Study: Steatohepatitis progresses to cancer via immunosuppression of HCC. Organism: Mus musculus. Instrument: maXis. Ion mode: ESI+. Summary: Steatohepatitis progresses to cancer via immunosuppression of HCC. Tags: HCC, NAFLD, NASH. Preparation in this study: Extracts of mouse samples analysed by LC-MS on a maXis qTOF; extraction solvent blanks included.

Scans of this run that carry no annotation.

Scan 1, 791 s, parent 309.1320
MINOR (<10%): 98.0554; 153.1606; 195.8824; 268.3054; 272.0455; 307.1887; 307.2814 | MAJOR (>10%): 90.9783; 126.0912; 309.1306

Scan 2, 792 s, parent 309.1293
MINOR (<10%): 126.1306; 140.9057; 251.2749; 289.1054; 307.1403 | MAJOR (>10%): 306.7388; 307.1843; 309.1303

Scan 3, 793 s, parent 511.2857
MINOR (<10%): 85.1009; 90.9772; 113.1333; 123.0469; 123.1200; 153.0130; 160.9482; 194.9904; 214.0532; 226.8994; 251.1288; 269.2054; 413.2155; 469.2957; 489.8274; 508.3304; 509.1935; 509.2744; 509.3482 | MAJOR (>10%): 142.9391; 511.2841

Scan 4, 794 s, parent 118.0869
MINOR (<10%): 75.0578 | MAJOR (>10%): 118.0868

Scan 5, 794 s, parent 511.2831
MINOR (<10%): 90.9777; 99.0825; 123.0412; 156.9869; 163.0252; 196.9734; 211.0076; 258.7968; 287.8307; 304.9608; 341.3054; 391.0431; 420.8097; 465.3892; 494.4585; 509.2605 | MAJOR (>10%): 142.9390; 511.2790

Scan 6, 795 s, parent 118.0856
MINOR (<10%): 103.9522 | MAJOR (>10%): 118.0872

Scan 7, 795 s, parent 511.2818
MINOR (<10%): 144.9368; 213.0983; 279.1281; 508.3618; 509.3866 | MAJOR (>10%): 142.9388; 511.2830

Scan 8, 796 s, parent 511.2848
MINOR (<10%): 157.1171; 201.0006; 430.9432; 508.3303; 509.3277; 509.4410 | MAJOR (>10%): 142.9391; 160.9488; 511.2804

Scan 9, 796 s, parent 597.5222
MINOR (<10%): 144.9305; 164.9230; 191.0080; 224.1696; 227.9193; 295.1627; 365.1942; 380.2507; 389.2573; 412.3807; 447.2791; 458.2997; 467.3305; 485.8575; 505.3228; 513.8090; 515.2979; 525.8517; 541.4431; 554.3691; 594.1528; 594.5844; 595.5430 | MAJOR (>10%): 142.9392; 215.1502; 512.2898; 595.5038; 597.5232

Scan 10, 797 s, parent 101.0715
MINOR (<10%): 101.0072; 101.0493 | MAJOR (>10%): 100.0775; 101.0716

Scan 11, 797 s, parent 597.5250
MINOR (<10%): 95.0752; 108.0859; 125.1320; 136.0556; 142.9377; 144.9363; 164.9218; 215.1675; 227.9168; 268.0905; 284.2845; 302.2132; 304.8904; 325.1939; 338.2361; 356.2080; 373.0495; 456.3122; 485.3107; 499.2574; 512.2870; 515.2907; 574.8734; 583.3885; 592.9412; 595.5873 | MAJOR (>10%): 595.5118; 597.5215

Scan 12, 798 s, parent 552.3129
MINOR (<10%): 90.9809; 101.0735; 123.0438; 147.0565; 160.9474; 165.0904; 193.0910; 205.0792; 216.9235; 229.0567; 282.2452; 282.2762; 292.7308; 298.3571; 381.1708; 479.2870; 503.4793; 513.2906; 529.2874; 530.9641; 536.5271; 550.2766; 550.3768 | MAJOR (>10%): 142.9402; 144.9332; 511.2891; 512.2865; 550.6390

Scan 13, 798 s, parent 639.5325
MINOR (<10%): 81.0324; 131.0834; 135.1185; 212.0605; 224.0468; 225.0482; 240.2128; 260.2551; 298.8274; 312.2178; 319.2737; 323.2889; 330.7268; 362.2430; 489.3328; 555.5338; 561.5716; 562.0553; 581.4213; 583.3021; 594.5281; 637.5978 | MAJOR (>10%): 149.0386; 573.5102; 636.4312; 637.4119; 637.5256; 639.5293

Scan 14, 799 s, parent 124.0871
MINOR (<10%): 83.0618 | MAJOR (>10%): 124.0871

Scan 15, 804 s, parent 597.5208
MINOR (<10%): 95.0852; 143.9266; 144.9385; 149.0918; 197.0805; 240.8343; 310.6879; 313.1955; 313.2999; 339.2994; 373.2403; 460.1035; 485.4696; 512.2903; 513.2976; 544.8162; 549.4835; 576.5430; 581.6464; 593.8970; 594.1434; 594.5753; 594.6217 | MAJOR (>10%): 142.9388; 340.2972; 577.5288; 595.5051; 597.5232

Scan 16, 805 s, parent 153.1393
MINOR (<10%): 109.0750; 111.9128; 133.9342 | MAJOR (>10%): 153.1389

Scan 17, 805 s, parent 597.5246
MINOR (<10%): 100.0859; 142.9368; 233.0834; 273.1771; 310.3260; 311.3155; 326.2431; 339.2910; 351.2179; 380.8089; 427.1733; 448.2968; 512.2287; 513.2944; 550.5434; 574.3915; 594.1617; 594.3391; 594.6018; 595.3860; 595.5995; 595.9390 | MAJOR (>10%): 313.2744; 512.2912; 577.5162; 593.9037; 595.5025; 597.5215

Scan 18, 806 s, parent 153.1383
MINOR (<10%): 108.9972 | MAJOR (>10%): 153.1390

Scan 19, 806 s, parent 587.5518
MINOR (<10%): 80.9475; 117.0923; 158.9708; 172.1231; 190.9026; 195.0997; 201.1529; 233.1800; 251.0735; 259.0450; 271.1799; 273.1825; 276.1742; 284.2714; 289.1497; 323.1871; 331.2095; 337.2825; 365.7511; 375.2953; 399.2258; 409.2644; 437.2182; 529.2894; 543.3468; 550.1879; 585.4869 | MAJOR (>10%): 587.5479

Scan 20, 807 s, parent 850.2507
MAJOR (>10%): 167.0537; 207.0315; 223.0630; 225.0451; 265.0222; 266.9985; 281.0536; 285.0093; 286.0092; 297.0821; 299.0604; 341.0299; 355.0693; 356.0687; 357.0691; 359.0243; 359.0715; 360.0260; 371.0977; 372.1003; 373.1005; 374.1064; 429.0876; 430.0941; 431.0796; 445.1201; 446.1311; 850.2505

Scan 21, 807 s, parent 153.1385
MINOR (<10%): 124.0897 | MAJOR (>10%): 153.1381

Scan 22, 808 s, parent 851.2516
MAJOR (>10%): 149.0481; 223.0621; 225.0431; 266.9993; 281.0500; 285.0121; 286.0072; 297.0856; 299.0633; 300.0635; 341.0169; 342.0123; 343.0207; 355.0670; 356.0754; 357.0680; 359.0276; 360.0311; 360.0574; 371.0988; 372.1034; 373.1000; 429.0914; 430.0854; 445.1180; 503.1075; 848.5749; 851.2498

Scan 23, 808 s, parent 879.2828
MAJOR (>10%): 157.1032; 243.0475; 283.0138; 307.9802; 326.8748; 357.3758; 445.1314; 469.1198; 533.1757; 541.1227; 606.5554; 659.9191; 717.1490; 775.1463; 783.8533; 784.8479; 812.6304; 822.2333; 822.5536; 822.8953; 822.9773; 823.1495; 823.2372; 823.5817; 823.9238; 863.8809; 877.6950; 879.2711

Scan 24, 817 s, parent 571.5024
MINOR (<10%): 99.0831; 121.0994; 164.9143; 178.1686; 181.1624; 190.1085; 194.0137; 201.1814; 232.1724; 262.1172; 264.0710; 271.2489; 285.2625; 289.2515; 309.2779; 321.2945; 377.2581; 432.9828; 468.4228; 511.0168; 529.2581; 531.3228; 535.4030; 551.5251; 553.5657; 568.4388; 569.1604 | MAJOR (>10%): 571.5101

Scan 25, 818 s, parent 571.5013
MINOR (<10%): 113.1241; 117.9580; 121.0119; 164.9244; 183.9654; 189.0121; 216.0644; 223.1243; 259.0873; 266.2888; 300.1351; 369.3440; 394.9870; 405.2167; 413.2169; 461.8923; 495.2817; 501.2799; 506.4620; 529.5055; 543.5237; 568.2515; 568.4089; 569.3113 | MAJOR (>10%): 571.5060

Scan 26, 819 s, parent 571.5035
MINOR (<10%): 121.0991; 123.0422; 132.9781; 135.1176; 144.1162; 147.1093; 164.0027; 218.9169; 255.2303; 341.1510; 373.3848; 412.2486; 422.8666; 464.9190; 505.6632; 510.9769; 518.8645; 525.8264; 527.5178; 529.0168; 551.5165; 569.2587; 569.4839; 569.5689 | MAJOR (>10%): 568.5661; 571.5042

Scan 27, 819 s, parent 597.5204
MINOR (<10%): 89.0600; 90.9769; 117.0886; 142.9354; 163.0301; 207.0556; 209.0256; 237.1066; 278.2842; 300.1661; 310.3040; 330.2360; 439.3263; 442.8034; 473.3368; 507.5718; 508.8093; 541.4637; 548.4717; 562.3908; 577.5535; 594.5936; 594.7405; 595.3636; 595.5923 | MAJOR (>10%): 594.6572; 595.5043; 597.5242

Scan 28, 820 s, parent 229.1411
MINOR (<10%): 90.9776; 131.9689; 143.0571; 143.9734; 159.9624; 181.9765; 184.8931; 185.8922; 187.9066; 188.1072 | MAJOR (>10%): 145.9554; 163.9654; 229.1427

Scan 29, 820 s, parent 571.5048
MINOR (<10%): 125.1000; 161.1178; 164.9171; 165.0907; 181.0884; 234.0143; 252.0669; 253.1964; 279.1962; 280.2128; 308.1595; 326.2185; 345.2357; 505.3167; 524.4142; 527.2532; 527.3262; 529.5072; 531.3106; 535.8870; 568.5408; 569.0489; 569.3170; 569.4976 | MAJOR (>10%): 571.5056

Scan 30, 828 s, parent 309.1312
MINOR (<10%): 97.1050; 104.0103; 138.9086; 140.8959; 221.1599; 268.2885; 307.1044; 307.1870 | MAJOR (>10%): 309.1299

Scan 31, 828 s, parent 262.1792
MAJOR (>10%): 120.9635; 192.8797; 219.0089; 240.8767; 245.1530; 246.0493; 247.0140; 262.1823

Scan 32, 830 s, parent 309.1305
MINOR (<10%): 119.0860; 178.9700; 307.1248 | MAJOR (>10%): 82.9477; 95.0818; 135.0044; 174.9913; 251.1070; 254.0541; 267.9853; 309.1287

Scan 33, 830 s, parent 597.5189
MINOR (<10%): 106.0641; 136.1237; 143.1051; 175.1122; 193.0746; 282.2740; 283.2859; 299.0609; 310.3141; 317.2693; 342.1909; 387.2028; 400.7292; 419.1873; 427.8080; 428.7998; 437.2413; 446.0327; 452.2505; 458.8888; 505.3336; 513.3004; 578.5648; 589.7317; 594.5748; 595.3621 | MAJOR (>10%): 597.5168

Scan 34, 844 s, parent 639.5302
MINOR (<10%): 81.0310; 89.0594; 188.9284; 189.1644; 203.0195; 250.2431; 252.2711; 311.3097; 332.2727; 359.0202; 371.2409; 380.2032; 438.2755; 468.7765; 496.8292; 503.3241; 527.4774; 545.4112; 546.3746; 615.9184; 619.6198; 636.5139; 636.9249 | MAJOR (>10%): 282.2776; 618.6141; 636.4362; 637.5128; 639.5356

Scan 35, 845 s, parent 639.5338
MINOR (<10%): 87.0450; 133.0819; 157.1123; 229.1180; 236.9545; 247.1647; 264.2723; 265.2812; 267.2843; 268.2583; 320.3051; 321.0177; 380.1958; 409.2650; 464.4195; 472.2589; 472.4013; 481.4102; 483.4777; 493.0672; 579.4785; 618.5430; 618.6091; 622.7375; 637.5098 | MAJOR (>10%): 636.9351; 637.4409; 639.5311

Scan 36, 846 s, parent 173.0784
MINOR (<10%): 113.0737; 130.0638 | MAJOR (>10%): 89.0644; 173.0775

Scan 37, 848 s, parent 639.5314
MINOR (<10%): 87.0472; 175.0311; 221.1553; 251.2596; 264.2800; 282.2928; 306.2081; 310.3056; 347.3001; 371.2490; 389.3755; 505.9344; 608.1719; 619.6050; 629.2056; 634.9797; 635.4301; 636.5090; 636.6875; 637.1857; 637.3840; 637.7960; 637.9501 | MAJOR (>10%): 636.4467; 636.9249; 637.4326; 637.5225; 639.5304

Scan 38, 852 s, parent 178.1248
MINOR (<10%): 119.0433; 131.0797 | MAJOR (>10%): 91.0576; 136.0854; 161.9707; 178.1223

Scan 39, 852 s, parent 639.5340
MINOR (<10%): 123.1180; 264.2684; 270.9740; 328.7810; 330.2445; 331.2530; 361.2343; 389.0625; 420.8995; 433.9173; 484.4132; 525.6291; 571.4669; 574.0024; 594.4302; 597.5080; 598.4497; 605.4046; 619.6292; 632.5187; 633.0132; 636.4369; 636.9286; 636.9745; 637.1995; 637.5054; 637.9268 | MAJOR (>10%): 639.5304

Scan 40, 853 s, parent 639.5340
MINOR (<10%): 117.0884; 264.2810; 266.2730; 284.2966; 332.2703; 391.1922; 415.2587; 435.3706; 492.2862; 513.2973; 581.2343; 597.0139; 607.4487; 619.6119; 620.5592; 636.3634; 636.5031; 636.7896; 636.9271; 636.9881; 637.5589; 637.9272; 637.9959 | MAJOR (>10%): 636.4489; 637.1736; 637.4359; 637.5170; 639.5310

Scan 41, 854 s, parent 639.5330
MINOR (<10%): 88.0792; 133.1022; 244.1445; 251.0900; 260.3062; 289.1599; 326.9657; 407.3356; 409.2292; 454.1041; 510.9041; 541.9473; 574.3704; 575.4611; 577.2823; 591.5159; 594.9928; 596.5651; 625.2798; 636.4289; 637.0466; 637.2013; 637.4469; 637.5147 | MAJOR (>10%): 639.5301

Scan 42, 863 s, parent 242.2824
MINOR (<10%): 90.9789; 148.0827; 186.0059; 228.8914 | MAJOR (>10%): 102.0548; 189.0851; 217.9245; 226.1253; 242.2841

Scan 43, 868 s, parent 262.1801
MINOR (<10%): 80.9493; 174.0784; 194.0062; 204.9636; 215.0672; 219.1268; 220.1797; 220.8721; 245.1519; 246.1230; 260.1634; 260.2382 | MAJOR (>10%): 262.1776

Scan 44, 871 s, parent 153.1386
MINOR (<10%): 121.2044 | MAJOR (>10%): 153.1381

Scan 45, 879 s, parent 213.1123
MINOR (<10%): 85.1026; 130.1044; 174.0965; 182.0967; 195.0836; 208.9653 | MAJOR (>10%): 130.0840; 213.1134

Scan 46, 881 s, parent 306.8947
MINOR (<10%): 179.0448; 200.8456; 216.8924; 226.8567; 228.9084; 230.8758; 260.1715; 268.8720; 268.9789; 286.8808; 290.2045; 305.1469 | MAJOR (>10%): 90.9777; 91.0568; 120.0429; 123.1210; 158.9641; 238.9065; 260.8790; 262.8988; 270.8818; 284.8782; 304.3589; 305.3045

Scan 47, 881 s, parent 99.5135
MINOR (<10%): 78.9996; 87.0054; 87.8668; 89.0024; 97.1184; 97.9848 | MAJOR (>10%): 83.9992; 88.0064; 97.0103; 98.0101

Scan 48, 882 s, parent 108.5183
MINOR (<10%): 77.9979; 88.0025; 90.9023 | MAJOR (>10%): 86.0069; 87.0050; 96.0106; 97.0117; 97.9904; 98.0134; 105.0156; 106.0170

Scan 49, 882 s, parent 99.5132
MINOR (<10%): 74.9388; 77.9997; 87.9172 | MAJOR (>10%): 78.9998; 87.0046; 88.0061; 89.0034; 96.0126; 97.0104; 98.0071

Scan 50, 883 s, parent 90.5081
MAJOR (>10%): 78.0001; 79.0009; 87.0050; 88.0058; 89.0040

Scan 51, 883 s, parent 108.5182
MINOR (<10%): 82.9970; 97.0107; 100.0243; 105.0069 | MAJOR (>10%): 78.0013; 86.0084; 87.0054; 96.0097; 98.0152
